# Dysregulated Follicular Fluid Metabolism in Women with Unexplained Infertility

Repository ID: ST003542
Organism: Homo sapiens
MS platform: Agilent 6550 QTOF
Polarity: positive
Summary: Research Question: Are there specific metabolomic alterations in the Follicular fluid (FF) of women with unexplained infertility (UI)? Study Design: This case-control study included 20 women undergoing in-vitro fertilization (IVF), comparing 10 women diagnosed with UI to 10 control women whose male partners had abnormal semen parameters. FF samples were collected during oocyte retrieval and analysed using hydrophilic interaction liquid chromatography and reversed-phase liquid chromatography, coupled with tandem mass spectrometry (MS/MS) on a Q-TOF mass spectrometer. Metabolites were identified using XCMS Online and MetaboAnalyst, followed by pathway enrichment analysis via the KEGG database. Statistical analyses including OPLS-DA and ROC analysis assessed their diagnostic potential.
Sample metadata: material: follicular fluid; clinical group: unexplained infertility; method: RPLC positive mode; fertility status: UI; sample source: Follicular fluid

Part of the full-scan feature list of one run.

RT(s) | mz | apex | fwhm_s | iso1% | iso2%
359 | 424.0263 | 1.7e4 | 13 | - | -
359 | 428.0223 | 1.7e4 | 13 | - | -
359 | 295.1860 | 1.5e4 | 22 | 23 | -
359 | 592.2795 | 1.0e4 | 42 | - | -
359 | 593.2574 | 1.0e4 | 49 | 48 | -
359 | 609.2861 | 9.7e3 | 26 | 44 | -
359 | 359.1978 | 6.8e3 | 19 | - | -
359 | 276.1549 | 6.6e3 | 32 | - | -
359 | 218.1137 | 6.2e3 | 16 | - | -
359 | 319.1447 | 5.4e3 | 25 | - | -
359 | 186.1814 | 4.7e3 | 37 | - | -
359 | 561.2297 | 4.6e3 | 25 | - | -
359 | 414.2039 | 4.4e3 | 25 | - | -
359 | 281.1162 | 3.6e3 | 22 | - | -
359 | 370.2404 | 3.3e3 | 19 | - | -
359 | 323.1395 | 3.2e3 | 16 | - | -
359 | 165.1242 | 3.1e3 | 76 | - | -
359 | 623.2646 | 3.0e3 | 16 | - | -
359 | 442.2388 | 2.9e3 | 19 | - | -
359 | 159.0850 | 2.5e3 | 19 | - | -
359 | 221.1494 | 2.4e3 | 24 | - | -
359 | 175.1084 | 2.2e3 | 149 | - | -
362 | 218.2074 | 2.4e4 | 26 | 14 | -
362 | 225.0869 | 1.8e4 | 26 | 14 | -
362 | 574.2988 | 1.2e4 | 13 | - | -
362 | 315.1966 | 1.2e4 | 19 | 29 | -
362 | 312.1530 | 1.2e4 | 35 | 40 | -
362 | 402.2647 | 9.8e3 | 26 | - | -
362 | 391.2228 | 7.6e3 | 22 | - | -
362 | 386.2675 | 7.6e3 | 16 | - | -
362 | 483.2988 | 6.5e3 | 24 | - | -
362 | 197.0927 | 6.0e3 | 26 | - | -
362 | 330.2198 | 4.3e3 | 48 | - | -
362 | 629.3912 | 4.0e3 | 16 | - | -
362 | 420.2299 | 3.8e3 | 19 | - | -
362 | 272.1234 | 3.2e3 | 20 | - | -
362 | 880.1210 | 2.8e3 | 17 | - | -
362 | 319.1799 | 2.7e3 | 19 | - | -
362 | 274.1145 | 2.6e3 | 26 | - | -
366 | 318.1354 | 1.1e4 | 29 | 30 | -
366 | 762.0587 | 1.1e4 | 23 | 42 | 52
366 | 375.1779 | 9.7e3 | 26 | - | -
366 | 760.0615 | 9.6e3 | 23 | 39 | -
366 | 777.0772 | 8.3e3 | 33 | - | -
366 | 623.3014 | 6.4e3 | 19 | 44 | -
366 | 173.0714 | 6.2e3 | 14 | - | -
366 | 346.2161 | 4.5e3 | 30 | - | -
366 | 296.0880 | 3.9e3 | 144 | - | -
366 | 400.2503 | 3.8e3 | 17 | - | -
366 | 725.2959 | 3.5e3 | 26 | - | -
366 | 520.2061 | 3.5e3 | 35 | - | -
366 | 179.1395 | 3.0e3 | 40 | - | -
366 | 780.0708 | 2.7e3 | 20 | - | -
369 | 265.1912 | 2.5e4 | 14 | 31 | -
369 | 411.1693 | 2.0e4 | 10 | - | -
369 | 389.1870 | 1.9e4 | 10 | - | -
369 | 537.2222 | 1.3e4 | 17 | - | -
369 | 529.3767 | 1.3e4 | 17 | - | -
369 | 109.0992 | 8.0e3 | 49 | - | -
369 | 275.1958 | 7.7e3 | 26 | - | -
369 | 358.2502 | 7.3e3 | 23 | - | -
369 | 391.1853 | 6.4e3 | 20 | - | -
369 | 278.1818 | 4.5e3 | 29 | - | -
369 | 555.3557 | 4.5e3 | 23 | - | -
369 | 253.1742 | 4.3e3 | 17 | - | -
369 | 311.1232 | 4.2e3 | 36 | - | -
369 | 302.2268 | 3.5e3 | 29 | - | -
369 | 309.1300 | 2.9e3 | 23 | - | -
369 | 576.3119 | 2.8e3 | 12 | - | -
369 | 202.2126 | 2.1e3 | 17 | - | -
369 | 559.2143 | 2.0e3 | 12 | - | -
371 | 334.1508 | 1.4e4 | 19 | 49 | -
371 | 446.2892 | 1.3e4 | 22 | 21 | -
371 | 201.0410 | 1.2e4 | 437 | - | -
371 | 304.1393 | 9.1e3 | 45 | 37 | -
371 | 575.2449 | 8.2e3 | 23 | 40 | -
371 | 513.2315 | 6.9e3 | 26 | - | -
371 | 506.3093 | 5.7e3 | 13 | - | -
371 | 635.2651 | 5.4e3 | 26 | 45 | -
371 | 421.2336 | 4.2e3 | 13 | - | -
371 | 403.1686 | 4.0e3 | 64 | - | -
371 | 575.2078 | 3.2e3 | 20 | - | -
371 | 197.1496 | 3.0e3 | 39 | - | -
371 | 503.1780 | 2.6e3 | 20 | - | -
371 | 309.2004 | 2.5e3 | 26 | - | -
371 | 610.2363 | 2.3e3 | 13 | - | -
371 | 622.3550 | 2.2e3 | 13 | - | -
376 | 424.1031 | 2.5e4 | 13 | - | -
376 | 591.2404 | 1.7e4 | 19 | 35 | -
376 | 274.1389 | 9.0e3 | 45 | - | -
376 | 140.1046 | 8.9e3 | 19 | - | -
376 | 108.0787 | 7.6e3 | 307 | - | -
376 | 428.0987 | 7.4e3 | 13 | - | -
376 | 367.2626 | 6.5e3 | 13 | - | -
376 | 246.1446 | 5.1e3 | 13 | - | -
376 | 273.6132 | 5.0e3 | 42 | - | -
376 | 288.1250 | 4.7e3 | 29 | - | -
376 | 414.2660 | 4.0e3 | 16 | - | -
376 | 149.1051 | 3.9e3 | 14 | - | -
376 | 136.1098 | 3.8e3 | 35 | - | -
376 | 377.1755 | 3.7e3 | 36 | - | -
376 | 550.2321 | 3.5e3 | 19 | - | -
376 | 331.0377 | 3.3e3 | 20 | - | -
376 | 386.1557 | 3.2e3 | 30 | - | -
376 | 372.2619 | 2.9e3 | 26 | - | -
376 | 376.0957 | 2.7e3 | 20 | - | -
376 | 549.2310 | 2.4e3 | 26 | - | -
376 | 284.9962 | 2.3e3 | 17 | - | -
376 | 149.0203 | 2.2e3 | 17 | - | -
376 | 456.2098 | 2.0e3 | 13 | - | -
376 | 621.2069 | 1.9e3 | 26 | - | -
379 | 534.3044 | 2.5e4 | 14 | - | -
379 | 296.1369 | 2.0e4 | 26 | - | -
379 | 618.3243 | 1.6e4 | 14 | - | -
379 | 448.2269 | 1.5e4 | 35 | 35 | -
379 | 470.0498 | 1.3e4 | 14 | - | -
379 | 283.1128 | 1.2e4 | 29 | 23 | -
379 | 635.3576 | 1.1e4 | 21 | - | -
379 | 534.2184 | 9.8e3 | 33 | - | -
379 | 430.2936 | 8.1e3 | 12 | - | -
379 | 425.1499 | 8.0e3 | 48 | - | -
379 | 482.1162 | 7.3e3 | 32 | - | -
379 | 320.1523 | 6.8e3 | 20 | - | -
379 | 637.3562 | 4.7e3 | 17 | - | -
379 | 562.2887 | 4.0e3 | 16 | - | -
379 | 362.7534 | 3.8e3 | 29 | - | -
379 | 607.2692 | 3.7e3 | 54 | - | -
379 | 573.2291 | 3.7e3 | 19 | - | -
379 | 257.1105 | 3.6e3 | 12 | - | -
379 | 385.1591 | 3.6e3 | 69 | - | -
379 | 287.1181 | 3.0e3 | 26 | - | -
379 | 922.3715 | 2.7e3 | 16 | - | -
379 | 711.2813 | 2.3e3 | 16 | - | -
382 | 475.3183 | 2.5e4 | 12 | - | -
382 | 493.2630 | 1.3e4 | 32 | - | -
382 | 530.1943 | 9.4e3 | 16 | 36 | -
382 | 273.1802 | 8.7e3 | 30 | - | -
382 | 333.1433 | 8.5e3 | 18 | - | -
382 | 167.0790 | 6.0e3 | 22 | - | -
382 | 269.1864 | 5.5e3 | 32 | - | -
382 | 502.2952 | 4.3e3 | 16 | - | -
382 | 589.2243 | 4.0e3 | 38 | - | -
382 | 173.1292 | 3.1e3 | 34 | - | -
382 | 469.3197 | 3.1e3 | 18 | - | -
382 | 217.1178 | 3.1e3 | 81 | - | -
382 | 620.3371 | 2.9e3 | 16 | - | -
382 | 666.3808 | 2.9e3 | 18 | - | -
382 | 301.0701 | 2.8e3 | 12 | - | -
382 | 285.2133 | 2.8e3 | 43 | - | -
382 | 447.7364 | 2.6e3 | 13 | - | -
382 | 168.0481 | 2.4e3 | 82 | - | -
382 | 267.1930 | 2.4e3 | 27 | - | -
385 | 669.2713 | 8.4e3 | 21 | 46 | -
385 | 621.2868 | 6.9e3 | 32 | - | -
385 | 454.2412 | 3.9e3 | 18 | - | -
385 | 768.5256 | 3.7e3 | 22 | - | -
385 | 213.1601 | 3.7e3 | 25 | - | -
385 | 457.2362 | 3.4e3 | 32 | - | -
385 | 608.2783 | 2.7e3 | 16 | - | -
385 | 256.8472 | 2.7e3 | 19 | - | -
385 | 205.1548 | 2.6e3 | 22 | - | -
385 | 187.1448 | 2.4e3 | 22 | - | -
388 | 496.1869 | 2.0e4 | 13 | - | -
388 | 494.1887 | 2.0e4 | 13 | - | -
388 | 490.3150 | 1.8e4 | 13 | 23 | -
388 | 581.2486 | 1.7e4 | 13 | - | -
388 | 497.2277 | 1.4e4 | 9 | - | -
388 | 376.2787 | 1.2e4 | 32 | 31 | -
388 | 128.0595 | 1.0e4 | 141 | - | -
388 | 249.1129 | 1.0e4 | 9 | - | -
388 | 455.1951 | 9.3e3 | 13 | - | -
388 | 291.1244 | 7.6e3 | 13 | - | -
388 | 353.2045 | 7.2e3 | 32 | 28 | -
388 | 271.0743 | 6.2e3 | 27 | - | -
388 | 617.2159 | 5.7e3 | 13 | - | -
388 | 296.2076 | 3.9e3 | 40 | - | -
388 | 429.1836 | 3.5e3 | 51 | - | -
388 | 199.1442 | 3.1e3 | 25 | - | -
388 | 155.0822 | 3.1e3 | 43 | - | -
388 | 163.1091 | 3.1e3 | 99 | - | -
388 | 191.1396 | 3.0e3 | 67 | - | -
388 | 161.1294 | 2.8e3 | 40 | - | -
388 | 169.0980 | 2.8e3 | 32 | - | -
388 | 211.1427 | 2.6e3 | 19 | - | -
388 | 251.1722 | 2.6e3 | 19 | - | -
388 | 291.1902 | 2.5e3 | 64 | - | -
388 | 172.0037 | 2.4e3 | 204 | - | -
392 | 470.1267 | 2.3e4 | 13 | - | -
392 | 578.3299 | 2.1e4 | 13 | - | -
392 | 271.2011 | 2.1e4 | 32 | 22 | -
392 | 400.2058 | 2.0e4 | 27 | 29 | -
392 | 295.2004 | 1.9e4 | 32 | - | -
392 | 468.1289 | 1.8e4 | 13 | - | -
392 | 661.4369 | 1.3e4 | 22 | 46 | 20
392 | 253.1908 | 1.1e4 | 25 | 22 | -
392 | 325.2228 | 9.9e3 | 19 | - | -
392 | 473.2144 | 6.6e3 | 32 | - | -
392 | 141.0672 | 6.0e3 | 144 | - | -
392 | 472.1254 | 6.0e3 | 13 | - | -
392 | 328.2427 | 5.6e3 | 27 | - | -
